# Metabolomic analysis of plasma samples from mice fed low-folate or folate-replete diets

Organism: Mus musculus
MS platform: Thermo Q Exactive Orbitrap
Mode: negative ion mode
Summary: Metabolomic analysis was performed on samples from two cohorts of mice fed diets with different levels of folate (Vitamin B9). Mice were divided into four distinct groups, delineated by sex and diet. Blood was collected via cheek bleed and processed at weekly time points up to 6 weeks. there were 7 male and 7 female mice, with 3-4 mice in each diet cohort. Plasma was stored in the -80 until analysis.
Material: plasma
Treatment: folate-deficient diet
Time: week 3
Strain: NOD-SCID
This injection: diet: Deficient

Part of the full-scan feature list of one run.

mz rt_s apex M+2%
233.078 635 1.6e5 -
127.040 635 8.8e4 -
83.014 635 8.8e4 -
130.999 635 5.9e4 -
294.766 635 5.5e4 -
300.992 635 5.1e4 -
173.009 636 1.3e5 -
207.831 636 1.2e5 -
120.013 636 1.1e5 -
152.981 636 8.0e4 -
197.958 636 5.8e4 -
151.985 636 3.8e4 -
260.999 638 3.1e5 11
160.025 638 1.2e5 -
145.007 638 5.8e4 -
265.006 638 5.7e4 -
255.060 638 3.2e4 -
140.012 639 2.0e5 -
269.013 639 1.1e5 -
243.024 640 2.1e5 -
124.020 640 4.9e4 -
182.970 640 4.3e4 -
170.013 640 3.9e4 -
249.027 640 3.7e4 -
166.997 641 3.0e5 -
344.977 641 3.0e5 7
150.031 641 1.0e5 -
161.009 641 8.9e4 -
474.935 641 6.2e4 -
313.018 641 5.7e4 -
561.169 641 4.6e4 -
318.980 641 4.4e4 -
105.038 641 4.0e4 -
332.993 641 3.4e4 -
396.958 642 1.8e5 -
206.989 642 1.1e5 -
343.980 642 8.5e4 -
242.913 642 6.6e4 -
326.966 642 5.6e4 -
272.961 642 4.8e4 -
